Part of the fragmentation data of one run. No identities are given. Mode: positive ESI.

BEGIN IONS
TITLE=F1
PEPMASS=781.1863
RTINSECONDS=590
781.1880 999
779.3766 24
455.2331 17
439.2361 16
429.0860 18
407.2080 18
395.1856 22
373.0993 18
372.1005 15
369.1844 22
367.1726 16
361.0291 15
357.0678 54
351.1707 17
341.0284 16
339.1429 26
309.1694 25
307.1512 17
303.0569 15
302.0544 16
295.1445 24
277.1440 19
271.1100 19
267.1172 18
255.1219 33
237.1083 28
225.0503 19
223.0914 24
223.0627 21
209.0812 16
197.0817 17
195.1032 27
193.0848 22
179.0687 18
137.0610 23
123.0413 48
END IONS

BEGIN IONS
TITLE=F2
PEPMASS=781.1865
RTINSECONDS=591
781.1884 999
779.5186 38
455.2256 41
441.2033 38
439.2130 36
425.2190 34
419.2023 30
385.1862 32
381.1947 65
373.0989 41
359.0247 29
358.0695 43
356.0708 32
355.0717 71
353.1832 30
351.1770 41
337.1606 47
325.1689 37
299.0665 30
295.1517 92
293.1363 34
255.1195 37
253.1091 42
251.1220 45
239.1260 34
237.1096 71
223.0910 36
223.0643 29
211.0949 45
209.0800 31
197.0776 71
193.0830 41
181.0829 87
179.1037 32
137.0582 83
123.0415 69
END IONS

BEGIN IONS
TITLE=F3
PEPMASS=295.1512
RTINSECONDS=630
295.1479 195
293.1697 107
293.1349 156
238.1160 129
237.1087 999
236.1018 36
235.1311 124
235.0935 270
221.1120 40
207.0980 53
205.0853 58
196.1023 33
195.0995 269
181.0775 42
180.0697 93
179.0680 759
165.0579 39
158.1889 56
137.0554 88
123.0842 34
123.0426 191
90.9773 135
END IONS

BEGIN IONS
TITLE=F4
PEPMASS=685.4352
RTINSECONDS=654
685.4360 999
683.4280 14
385.1830 22
383.2063 11
381.1778 14
369.1891 20
353.1574 14
339.1441 11
329.1563 19
327.1807 16
325.1625 12
323.1509 17
321.1436 11
311.1499 19
295.1519 11
267.1229 13
255.1213 13
251.1253 20
239.0893 13
237.1092 47
235.1318 16
226.9513 18
223.0945 18
216.9213 16
211.0891 11
209.0764 18
197.0773 26
195.1003 14
181.0844 13
179.0680 15
177.0879 14
158.9632 14
137.0583 15
123.0405 27
121.0632 12
90.9767 12
END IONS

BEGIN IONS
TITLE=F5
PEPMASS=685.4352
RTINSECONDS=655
685.4351 999
683.5769 8
683.4446 9
683.3311 9
397.1834 9
385.1831 8
381.1926 11
369.1924 13
367.1819 8
353.1551 9
329.1544 9
325.1565 8
323.1492 18
311.1477 20
309.1321 11
307.1451 12
295.1521 22
283.1140 8
267.1209 8
255.1231 14
253.1052 12
251.1262 12
251.0888 11
237.1102 23
226.9480 13
223.1009 8
209.0771 20
197.0807 11
195.0984 19
193.0843 15
183.0623 13
181.0830 22
179.0667 8
137.0558 18
132.9864 8
123.0405 31
END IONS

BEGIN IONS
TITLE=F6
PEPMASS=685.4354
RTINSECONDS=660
685.4349 999
341.1556 6
329.1559 7
311.1461 7
295.1506 10
255.1211 6
237.1108 9
197.0778 5
123.0425 5
END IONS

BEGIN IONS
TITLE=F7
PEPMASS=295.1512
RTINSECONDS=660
295.1510 135
293.1306 166
239.1219 36
238.1124 49
237.1081 999
236.1252 50
236.0971 38
235.1331 76
235.0936 201
226.9515 35
207.0992 76
205.0826 32
196.1009 52
195.0985 294
191.1070 33
186.2213 45
183.0624 39
182.0848 32
181.0800 104
180.0703 32
179.0678 896
165.0873 64
161.0180 39
158.9636 75
137.0965 32
137.0570 42
123.0416 184
90.9771 105
END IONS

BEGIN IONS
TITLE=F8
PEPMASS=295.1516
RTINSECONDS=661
295.1512 182
293.1726 59
293.1348 120
275.1693 28
239.0884 63
238.1137 31
237.1092 941
236.0983 35
235.1317 59
235.0919 243
233.1144 31
223.0951 41
221.1123 46
207.0928 30
205.0845 30
195.0991 270
181.0814 48
180.0689 80
179.0666 999
165.0865 31
165.0489 39
158.9625 39
156.9865 46
137.0565 79
123.0405 202
90.9765 263
64.9793 31
END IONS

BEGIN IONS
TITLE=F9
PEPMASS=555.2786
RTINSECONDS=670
555.2816 334
553.2906 470
383.2062 185
353.1944 180
323.1483 205
311.1488 315
309.1665 212
309.1272 358
307.1537 186
295.1519 822
293.1706 248
293.1375 345
269.1355 180
267.1209 199
255.1179 181
251.1223 457
251.0887 213
249.1136 187
237.1437 197
237.1118 999
235.1282 193
226.9508 208
223.0947 346
221.1169 207
216.9221 196
209.0822 315
197.0773 296
195.0992 547
193.0838 324
181.0835 581
179.1032 330
179.0724 216
177.0873 195
158.9654 397
137.0569 538
123.0417 724
END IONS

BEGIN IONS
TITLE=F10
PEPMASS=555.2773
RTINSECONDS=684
555.2717 353
553.2665 217
369.1841 184
367.1723 187
353.1959 194
325.1637 198
323.1473 328
311.1468 288
309.1648 249
307.1518 270
295.1526 373
293.1740 226
293.1353 207
283.1152 249
255.1199 278
253.1031 235
251.1235 699
249.1098 305
237.1091 999
235.1306 316
226.9512 275
223.0929 333
209.0780 325
197.0751 255
195.1001 626
193.0854 347
191.0282 241
181.0835 800
179.1045 234
179.0665 407
177.0895 208
158.9655 312
137.0582 266
132.9865 294
123.0414 762
90.9759 179
END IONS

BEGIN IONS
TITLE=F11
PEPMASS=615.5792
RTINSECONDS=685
615.5798 999
613.5230 30
613.3372 34
369.1884 31
341.1568 27
329.1524 54
325.1629 39
323.1464 35
313.1613 39
311.1434 50
309.1669 41
309.1252 30
295.1505 78
285.1332 25
283.1136 30
267.1195 26
265.1068 27
255.1195 32
253.1404 41
239.1234 25
237.1120 113
226.9465 29
223.0939 53
209.0780 63
205.0451 43
197.0772 32
193.0850 38
181.0841 70
179.0984 28
179.0684 41
165.0523 26
158.9631 47
147.0022 25
137.0572 47
132.9859 30
123.0417 111
END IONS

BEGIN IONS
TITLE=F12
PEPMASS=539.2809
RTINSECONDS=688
539.2798 112
537.2620 120
409.2163 52
367.1709 51
351.1791 63
349.1995 69
349.1673 50
309.1653 86
300.3098 54
299.3065 158
295.1516 210
293.1735 65
283.2831 190
282.2796 999
281.2946 146
277.1424 76
267.1213 103
265.1037 58
255.1227 50
253.1387 72
251.1276 54
249.1074 63
237.1096 271
235.1295 123
223.0940 73
221.1183 70
209.0749 50
197.0793 91
195.0994 185
193.0852 61
181.0826 165
179.0656 69
177.0892 98
137.0577 87
123.0422 224
121.0620 53
END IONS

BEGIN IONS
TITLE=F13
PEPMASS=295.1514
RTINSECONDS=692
295.1522 244
293.1654 73
293.1352 150
239.1261 37
238.1112 102
237.1097 999
236.0986 31
235.1303 59
235.0934 210
223.0945 44
221.1232 34
206.0843 30
195.0978 234
180.0688 67
179.0668 973
163.0710 44
158.9649 63
138.0618 29
137.0583 46
123.0410 137
90.9765 300
END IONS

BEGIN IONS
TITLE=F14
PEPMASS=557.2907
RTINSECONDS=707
555.2762 443
427.2300 177
369.1849 173
353.1938 246
323.1459 157
313.1614 155
311.1423 405
309.1674 261
295.1510 363
295.1115 199
293.1700 204
287.0866 166
251.1228 261
239.0884 242
237.1109 634
235.1310 306
226.9506 222
223.0927 230
221.1144 240
211.0928 250
209.0769 195
197.0790 344
195.0989 579
193.0813 367
181.0825 999
179.1047 236
179.0698 334
177.0858 310
165.0489 172
158.9631 318
139.0749 154
138.0622 157
137.0571 383
123.0417 821
121.0621 160
90.9774 269
END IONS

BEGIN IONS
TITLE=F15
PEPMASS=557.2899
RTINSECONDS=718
557.2902 276
555.2911 347
425.2167 216
367.2038 235
353.1875 288
351.1774 313
325.1628 233
311.1830 226
311.1485 417
309.1308 243
296.1560 226
295.1533 637
295.1147 254
293.1349 228
267.1158 220
255.1195 511
253.1445 267
253.1021 214
251.1269 500
237.1090 699
235.1272 330
226.9545 421
223.0943 417
216.9235 317
207.1005 216
197.0816 226
195.0983 691
193.0852 322
183.0617 295
181.0830 813
179.0665 348
158.9624 205
139.0735 209
137.0583 261
123.0410 999
90.9784 301
END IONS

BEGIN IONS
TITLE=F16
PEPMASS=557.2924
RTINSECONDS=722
557.2962 405
555.3076 435
554.8727 356
554.3693 320
427.2291 211
351.1774 204
311.1472 394
296.1560 288
295.1502 509
293.1694 221
293.1336 274
271.1157 215
267.1175 221
253.1395 304
253.1006 258
251.1236 513
249.1090 264
239.0888 231
237.1093 999
235.1306 410
226.9519 373
223.0961 278
216.9224 323
211.0939 310
197.0781 803
195.0995 753
193.0849 274
191.0289 241
181.0832 830
179.0655 438
165.0503 249
158.9644 263
137.0566 419
132.9862 235
123.0425 749
90.9763 250
END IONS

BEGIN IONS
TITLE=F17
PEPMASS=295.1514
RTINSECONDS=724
295.1505 231
293.1360 189
254.2839 36
238.1117 138
237.1092 999
235.1292 103
235.0956 238
221.1127 63
195.0976 223
181.0835 70
180.0713 99
179.0683 806
175.1079 37
168.9847 55
165.0890 89
158.9644 119
158.1918 41
137.0574 61
123.0416 186
90.9777 316
END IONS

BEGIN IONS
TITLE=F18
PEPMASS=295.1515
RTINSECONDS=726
295.1508 98
293.1357 210
254.2839 40
238.1179 77
237.1099 999
236.0961 68
235.1284 87
235.0923 212
223.0990 54
195.0993 277
180.0708 87
179.0667 734
163.0745 52
158.9633 90
137.0538 65
123.0412 166
90.9770 314
END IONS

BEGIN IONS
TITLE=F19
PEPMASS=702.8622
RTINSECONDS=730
430.9124 86
362.9261 185
294.9390 58
227.9547 39
226.9513 999
158.9638 254
90.9771 62
END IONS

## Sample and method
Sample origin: Rhinoceros unicornis
Mass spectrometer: maXis
Study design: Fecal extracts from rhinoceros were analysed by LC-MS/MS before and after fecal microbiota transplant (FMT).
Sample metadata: method: maXis C18 UHPLC positive; extract: methanol; material: feces
Data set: SD Zoo - Rhino FMT - Maxis
